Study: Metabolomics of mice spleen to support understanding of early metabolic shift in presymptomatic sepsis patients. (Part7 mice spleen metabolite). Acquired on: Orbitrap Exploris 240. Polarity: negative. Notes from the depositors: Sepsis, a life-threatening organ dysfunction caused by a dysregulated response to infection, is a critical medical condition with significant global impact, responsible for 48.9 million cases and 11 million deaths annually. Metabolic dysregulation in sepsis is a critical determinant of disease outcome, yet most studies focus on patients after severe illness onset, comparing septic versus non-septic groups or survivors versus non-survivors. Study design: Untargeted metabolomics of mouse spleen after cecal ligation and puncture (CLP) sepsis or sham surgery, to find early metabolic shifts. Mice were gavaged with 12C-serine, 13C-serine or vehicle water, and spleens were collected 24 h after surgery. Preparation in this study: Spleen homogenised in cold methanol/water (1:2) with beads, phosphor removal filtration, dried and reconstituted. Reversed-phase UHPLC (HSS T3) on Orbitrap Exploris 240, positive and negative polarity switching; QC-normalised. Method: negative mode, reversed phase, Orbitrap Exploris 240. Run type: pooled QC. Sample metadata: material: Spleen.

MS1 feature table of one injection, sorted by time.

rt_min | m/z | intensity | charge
5.12 | 345.178 | 6.4e4 | -
5.12 | 112.040 | 5.8e4 | -
5.13 | 332.031 | 1.9e5 | -
5.13 | 554.222 | 1.7e5 | -
5.13 | 322.003 | 1.4e5 | -
5.13 | 190.018 | 1.3e5 | -
5.13 | 484.217 | 1.1e5 | -
5.13 | 311.974 | 1.1e5 | -
5.13 | 594.253 | 9.6e4 | -
5.13 | 329.183 | 8.5e4 | -
5.13 | 313.971 | 6.8e4 | -
5.13 | 432.124 | 6.8e4 | -
5.13 | 287.034 | 6.6e4 | -
5.13 | 269.112 | 5.9e4 | -
5.14 | 325.989 | 4.8e5 | -
5.14 | 502.174 | 4.0e5 | -
5.14 | 327.986 | 3.0e5 | -
5.14 | 291.021 | 2.6e5 | 1
5.14 | 326.997 | 2.5e5 | -
5.14 | 403.256 | 2.4e5 | -
5.14 | 301.050 | 2.4e5 | -
5.14 | 494.141 | 2.1e5 | -
5.14 | 300.042 | 1.7e5 | -
5.14 | 317.094 | 1.7e5 | -
5.14 | 328.994 | 1.5e5 | -
5.14 | 290.013 | 1.3e5 | -
5.14 | 456.168 | 1.2e5 | -
5.14 | 342.052 | 8.1e4 | -
5.14 | 446.980 | 7.8e4 | -
5.14 | 344.052 | 7.4e4 | -
5.14 | 334.023 | 6.4e4 | -
5.14 | 428.215 | 6.1e4 | -
5.14 | 350.003 | 6.1e4 | -
5.14 | 599.814 | 6.1e4 | -
5.14 | 348.996 | 5.7e4 | -
5.15 | 237.088 | 4.6e5 | 1
5.15 | 309.113 | 1.9e5 | -
5.15 | 385.257 | 1.5e5 | 1
5.15 | 332.147 | 1.2e5 | -
5.15 | 378.040 | 1.1e5 | -
5.15 | 483.221 | 5.6e4 | -
5.16 | 294.110 | 4.8e5 | -
5.16 | 376.066 | 3.4e5 | -
5.16 | 185.845 | 1.0e5 | -
5.16 | 413.008 | 1.0e5 | -
5.16 | 219.845 | 9.8e4 | -
5.16 | 375.189 | 7.4e4 | -
5.16 | 366.215 | 6.4e4 | -
5.17 | 465.211 | 9.6e4 | 1
5.17 | 303.084 | 6.7e4 | -
5.17 | 273.065 | 6.5e4 | -
5.17 | 316.152 | 5.5e4 | -
5.18 | 212.104 | 3.6e5 | 1
5.18 | 375.943 | 2.9e5 | 1
5.18 | 385.972 | 2.8e5 | 1
5.18 | 320.146 | 1.8e5 | -
5.18 | 413.917 | 1.3e5 | -
5.18 | 242.115 | 7.9e4 | -
5.18 | 401.216 | 6.9e4 | -
5.18 | 235.082 | 6.6e4 | -
5.18 | 210.950 | 5.8e4 | -
5.19 | 396.001 | 5.2e5 | -
5.19 | 365.071 | 3.5e5 | 1
5.19 | 397.009 | 2.7e5 | -
5.19 | 287.055 | 1.9e5 | -
5.19 | 337.137 | 1.8e5 | -
5.19 | 319.066 | 1.8e5 | -
5.19 | 343.199 | 1.4e5 | -
5.19 | 256.955 | 1.4e5 | -
5.19 | 411.920 | 1.2e5 | -
5.19 | 367.047 | 1.0e5 | -
5.19 | 288.157 | 1.0e5 | -
5.19 | 252.076 | 8.8e4 | -
5.19 | 419.064 | 7.3e4 | -
5.19 | 399.008 | 6.5e4 | -
5.19 | 289.052 | 6.4e4 | -
5.19 | 496.934 | 6.3e4 | -
5.19 | 315.168 | 5.4e4 | -
5.21 | 857.955 | 8.1e4 | -
5.22 | 459.997 | 7.8e4 | -
5.22 | 522.268 | 7.8e4 | -
5.22 | 221.842 | 6.9e4 | -
5.22 | 373.173 | 6.5e4 | -
5.23 | 553.238 | 2.1e5 | 1
5.23 | 183.848 | 1.6e5 | -
5.24 | 324.097 | 4.1e5 | -
5.24 | 308.125 | 4.1e5 | 1
5.24 | 313.971 | 3.7e5 | -
5.24 | 329.220 | 3.5e5 | 1
5.24 | 287.034 | 2.6e5 | -
5.24 | 323.999 | 2.5e5 | -
5.24 | 286.026 | 2.3e5 | -
5.24 | 288.120 | 2.2e5 | -
5.24 | 277.005 | 2.1e5 | -
5.24 | 466.110 | 2.0e5 | -
5.24 | 351.116 | 1.6e5 | -
5.24 | 303.078 | 1.5e5 | -
5.24 | 275.997 | 1.5e5 | -
5.24 | 326.094 | 1.2e5 | -
5.24 | 255.096 | 9.0e4 | -
5.24 | 334.980 | 8.3e4 | -
5.24 | 330.036 | 7.9e4 | -
5.24 | 389.990 | 7.1e4 | -
5.24 | 400.019 | 6.1e4 | -
5.24 | 355.021 | 5.9e4 | -
5.24 | 279.002 | 5.8e4 | -
5.25 | 371.071 | 2.6e5 | -
5.25 | 312.982 | 1.6e5 | -
5.25 | 143.119 | 9.9e4 | -
5.25 | 742.321 | 9.7e4 | -
5.25 | 257.078 | 9.5e4 | -
5.25 | 355.235 | 7.4e4 | -
5.26 | 412.020 | 3.7e5 | 1
5.26 | 302.066 | 3.4e5 | -
5.26 | 329.085 | 2.3e5 | -
5.26 | 343.199 | 1.6e5 | -
5.26 | 334.077 | 1.4e5 | -
5.26 | 449.215 | 1.3e5 | -
5.26 | 366.014 | 1.1e5 | -
5.26 | 304.063 | 9.4e4 | -
5.26 | 401.991 | 7.3e4 | -
5.26 | 511.945 | 7.2e4 | -
5.26 | 721.200 | 6.3e4 | -
5.27 | 411.012 | 2.6e5 | -
5.27 | 362.042 | 1.3e5 | -
5.27 | 725.846 | 1.2e5 | 2
5.27 | 400.983 | 1.0e5 | -
5.27 | 134.988 | 9.5e4 | -
5.27 | 390.954 | 8.1e4 | -
5.27 | 352.013 | 5.9e4 | -
5.28 | 135.902 | 3.7e5 | -
5.28 | 346.162 | 1.7e5 | -
5.28 | 908.475 | 1.5e5 | -
5.28 | 137.899 | 1.2e5 | -
5.28 | 249.136 | 7.8e4 | -
5.28 | 197.902 | 7.5e4 | -
5.28 | 465.787 | 5.6e4 | -
5.29 | 225.897 | 4.1e5 | -
5.29 | 102.949 | 3.6e5 | -
5.29 | 385.998 | 1.8e5 | -
5.29 | 375.969 | 1.8e5 | -
5.29 | 215.869 | 1.7e5 | -
5.29 | 180.973 | 1.5e5 | -
5.29 | 217.866 | 1.1e5 | -
5.29 | 127.870 | 9.6e4 | -
5.29 | 326.830 | 9.1e4 | -
5.29 | 377.965 | 8.8e4 | -
5.29 | 205.840 | 5.6e4 | -
5.31 | 344.183 | 3.8e5 | -
5.31 | 331.178 | 2.0e5 | -
5.31 | 396.026 | 1.8e5 | -
5.31 | 357.961 | 1.1e5 | -
5.31 | 321.985 | 8.7e4 | -
5.31 | 790.385 | 5.5e4 | -
5.32 | 315.065 | 4.7e5 | -
5.32 | 233.097 | 4.0e5 | 1
5.32 | 343.009 | 3.7e5 | -
5.32 | 342.002 | 3.3e5 | -
5.32 | 659.302 | 2.2e5 | 1
5.32 | 331.109 | 2.0e5 | -
5.32 | 460.995 | 1.7e5 | 1
5.32 | 307.033 | 1.5e5 | -
5.32 | 358.067 | 1.2e5 | -
5.32 | 304.028 | 1.2e5 | -
5.32 | 283.128 | 1.1e5 | -
5.32 | 349.119 | 1.1e5 | -
5.32 | 383.052 | 9.8e4 | -
5.32 | 171.150 | 8.3e4 | -
5.32 | 315.168 | 7.4e4 | -
5.32 | 450.967 | 7.3e4 | -
5.32 | 419.029 | 6.9e4 | -
5.32 | 359.230 | 6.4e4 | -
5.32 | 348.038 | 5.9e4 | -
5.32 | 357.226 | 5.9e4 | -
5.32 | 373.040 | 5.9e4 | -
5.32 | 400.016 | 5.8e4 | -
5.32 | 363.011 | 5.7e4 | -
5.33 | 305.036 | 5.1e5 | -
5.33 | 314.057 | 2.0e5 | -
5.33 | 485.206 | 1.6e5 | -
5.33 | 317.065 | 1.3e5 | -
5.33 | 356.068 | 1.2e5 | -
5.33 | 329.133 | 1.2e5 | -
5.33 | 368.032 | 1.2e5 | -
5.33 | 216.137 | 1.1e5 | -
5.33 | 364.019 | 1.1e5 | -
5.33 | 365.135 | 9.8e4 | -
5.34 | 213.088 | 2.5e5 | -
5.34 | 332.147 | 1.0e5 | -
5.34 | 308.102 | 9.6e4 | -
5.34 | 386.118 | 7.3e4 | -
5.34 | 485.183 | 6.5e4 | -
5.35 | 295.094 | 4.7e5 | 1
5.35 | 389.168 | 4.5e5 | -
5.35 | 357.214 | 4.1e5 | -
5.35 | 469.949 | 2.6e5 | -
5.35 | 433.973 | 2.2e5 | -
5.35 | 277.083 | 2.1e5 | -
5.35 | 381.155 | 1.7e5 | -
5.35 | 290.118 | 1.7e5 | -
